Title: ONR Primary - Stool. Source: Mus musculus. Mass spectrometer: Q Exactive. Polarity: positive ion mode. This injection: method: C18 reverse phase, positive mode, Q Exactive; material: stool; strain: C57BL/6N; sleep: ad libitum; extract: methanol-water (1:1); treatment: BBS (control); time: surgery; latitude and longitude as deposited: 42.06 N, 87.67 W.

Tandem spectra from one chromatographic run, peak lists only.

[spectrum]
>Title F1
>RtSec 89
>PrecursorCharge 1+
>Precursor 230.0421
(70.0655;0.07),
(84.0810;0.05),
(86.0965;0.06),
(90.9107;0.04),
(116.0700;0.06),
(127.1160;0.04),
(156.0806;0.06),
(170.0593;0.07),
(183.0921;0.06),
(184.0427;0.07),
(184.0759;0.06),
(214.1440;0.11),
(230.0426;1.00)

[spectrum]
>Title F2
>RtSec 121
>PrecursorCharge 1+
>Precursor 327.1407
(70.0654;0.07),
(75.9129;0.03),
(84.0809;0.07),
(89.0595;0.04),
(110.0711;0.07),
(166.0719;0.03),
(208.1171;0.05),
(239.9137;0.03),
(327.1417;1.00)

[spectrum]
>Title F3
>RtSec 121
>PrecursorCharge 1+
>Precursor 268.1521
(74.0602;0.07),
(84.0807;0.15),
(85.0394;0.13),
(106.9733;0.08),
(250.1433;0.27),
(268.1534;1.00)

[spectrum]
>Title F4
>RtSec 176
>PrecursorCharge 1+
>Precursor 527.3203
(70.0654;0.12),
(84.0809;0.12),
(86.0965;0.07),
(116.0706;0.06),
(226.7846;0.07),
(333.8658;0.06),
(353.1154;0.06),
(410.6594;0.08),
(527.3234;1.00)

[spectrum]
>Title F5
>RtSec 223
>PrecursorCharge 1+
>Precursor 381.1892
(55.0548;0.04),
(69.0703;0.03),
(72.0811;0.03),
(81.0702;0.03),
(83.0858;0.03),
(84.0806;0.08),
(91.0540;0.02),
(93.0705;0.03),
(95.0856;0.05),
(107.0860;0.04),
(109.1013;0.05),
(121.1016;0.03),
(126.0919;0.03),
(133.1018;0.03),
(135.0803;0.04),
(147.0442;0.04),
(151.0728;0.02),
(160.8261;0.02),
(173.1325;0.03),
(175.0976;0.03),
(198.7622;0.03),
(301.1552;0.05),
(319.1879;0.06),
(363.1782;0.05),
(381.1860;1.00)

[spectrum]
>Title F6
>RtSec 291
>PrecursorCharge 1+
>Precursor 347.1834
(67.0545;0.07),
(70.0655;0.06),
(81.0704;0.11),
(83.0860;0.06),
(93.0700;0.08),
(95.0859;0.13),
(105.0702;0.11),
(107.0865;0.09),
(108.9930;0.07),
(122.1054;0.07),
(135.1179;0.07),
(137.0595;0.07),
(144.9343;0.06),
(157.1010;0.07),
(163.1131;0.06),
(273.1793;0.06),
(301.1806;0.08),
(311.2036;0.08),
(328.1936;0.09),
(329.2119;0.11),
(347.1832;1.00)

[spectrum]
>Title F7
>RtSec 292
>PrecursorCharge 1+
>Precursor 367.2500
(57.9258;0.03),
(67.0547;0.03),
(69.0337;0.03),
(69.0702;0.03),
(72.0809;0.04),
(81.0700;0.05),
(84.0810;0.03),
(93.0699;0.05),
(95.0855;0.06),
(107.0858;0.04),
(109.1011;0.03),
(133.1018;0.03),
(147.0801;0.03),
(147.1171;0.03),
(159.1171;0.05),
(161.0961;0.03),
(194.8736;0.03),
(367.2463;1.00)

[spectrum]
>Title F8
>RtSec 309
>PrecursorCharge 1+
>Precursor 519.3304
(81.0695;0.44),
(84.0809;0.70),
(91.0538;0.56),
(95.0853;0.54),
(107.0854;0.62),
(109.1016;0.38),
(165.8716;0.42),
(171.1168;0.45),
(373.8165;0.41),
(388.0800;0.49),
(473.3250;1.00),
(474.1799;0.44),
(501.3587;0.48)

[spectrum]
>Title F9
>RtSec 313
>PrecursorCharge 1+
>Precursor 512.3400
(95.0853;0.07),
(95.8730;0.05),
(102.1014;0.06),
(159.1167;0.08),
(169.0993;0.05),
(183.1191;0.05),
(330.0362;0.05),
(369.3638;0.05),
(431.2495;0.11),
(449.2584;0.09),
(467.2635;0.07),
(473.3875;0.05),
(512.3403;1.00)

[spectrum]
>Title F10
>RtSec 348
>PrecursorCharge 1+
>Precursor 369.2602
(67.0545;0.01),
(67.9934;0.01),
(69.0698;0.02),
(70.0284;0.01),
(81.0698;0.01),
(85.0283;0.01),
(95.0850;0.01),
(105.0695;0.01),
(109.1006;0.01),
(119.0851;0.01),
(121.1009;0.01),
(147.1166;0.01),
(150.1356;0.01),
(159.1164;0.01),
(161.1327;0.01),
(161.8660;0.01),
(173.1330;0.01),
(250.7241;0.01),
(347.0506;0.01),
(369.2602;1.00)

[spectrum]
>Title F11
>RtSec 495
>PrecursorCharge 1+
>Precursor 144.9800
(62.9294;0.19),
(103.9554;0.10),
(121.9660;1.00),
(144.9819;0.04)

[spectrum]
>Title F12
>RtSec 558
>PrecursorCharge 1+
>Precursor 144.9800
(62.9294;0.20),
(103.9554;0.10),
(121.9660;1.00),
(144.9820;0.05)

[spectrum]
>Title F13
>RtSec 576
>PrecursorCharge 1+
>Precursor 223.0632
(62.7987;0.13),
(64.4962;0.14),
(71.5859;0.12),
(72.6965;0.15),
(100.4221;0.13),
(116.4540;0.13),
(117.9266;0.16),
(131.2437;0.16),
(223.0637;1.00)

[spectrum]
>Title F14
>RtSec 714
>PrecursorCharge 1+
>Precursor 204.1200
(71.9404;0.03),
(72.9374;0.07),
(111.9684;0.03),
(112.9667;0.19),
(113.9636;1.00),
(121.9565;0.04),
(130.9772;0.08),
(131.9740;0.37),
(154.9902;0.10),
(187.0978;0.03)

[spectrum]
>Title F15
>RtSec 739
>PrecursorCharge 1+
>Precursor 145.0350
(62.9294;0.13),
(84.9597;0.24),
(97.0075;0.08),
(102.9480;0.02),
(102.9703;0.04),
(103.9554;0.07),
(104.0087;0.03),
(120.9651;0.02),
(121.9660;0.65),
(122.0191;1.00),
(145.0349;0.02)
